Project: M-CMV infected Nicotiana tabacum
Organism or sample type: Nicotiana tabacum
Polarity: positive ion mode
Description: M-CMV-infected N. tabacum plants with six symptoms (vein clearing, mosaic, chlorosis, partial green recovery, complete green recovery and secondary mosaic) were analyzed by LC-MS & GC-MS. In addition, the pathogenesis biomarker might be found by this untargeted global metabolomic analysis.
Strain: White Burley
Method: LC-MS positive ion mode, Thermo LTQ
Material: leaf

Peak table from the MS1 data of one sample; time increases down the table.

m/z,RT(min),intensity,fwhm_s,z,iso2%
411.8,6.12,4.4e5,2,1,-
714.4,6.12,1.7e5,3,-,-
827.9,6.12,7.3e4,3,-,-
807.1,6.12,1.3e6,3,1,7
810.5,6.12,9.0e5,3,-,-
410.3,6.12,8.4e4,2,-,-
610.4,6.15,1.9e5,3,1,-
612.3,6.15,6.7e4,2,-,-
589.6,6.15,2.0e5,3,1,16
613.7,6.15,8.6e4,4,1,20
628.5,6.17,8.9e4,8,-,-
960.5,6.17,7.4e4,6,1,-
608.5,6.17,7.0e5,4,1,-
967.9,6.18,2.0e5,4,1,21
699.9,6.19,1.1e5,8,-,-
962.5,6.19,8.7e4,4,1,-
634.5,6.20,3.9e5,4,1,-
700.6,6.20,2.9e5,10,1,17
804.9,6.20,5.3e4,5,-,-
798.5,6.21,1.1e5,5,1,20
931.8,6.23,4.2e5,2,1,18
926.4,6.23,2.7e5,2,1,15
845.4,6.23,5.5e4,5,1,-
773.8,6.25,8.7e4,4,1,18
654.4,6.25,5.5e4,4,1,25
160.9,6.26,7.9e4,17,-,-
780.7,6.27,7.2e4,3,1,23
768.5,6.28,1.3e5,4,1,-
882.2,6.29,5.8e4,4,1,-
834.5,6.29,5.1e4,11,-,-
198.9,6.33,8.2e4,20,-,-
96.8,6.34,1.1e6,13,-,-
205.1,6.34,7.3e4,19,-,-
181.9,6.37,9.6e4,9,-,-
96.1,6.39,3.2e5,7,-,-
195.8,6.41,2.4e5,22,-,-
195.2,6.42,7.2e4,16,-,-
304.1,6.43,7.9e4,51,-,-
198.1,6.49,6.8e4,41,-,-
116.0,6.50,5.8e4,36,-,-
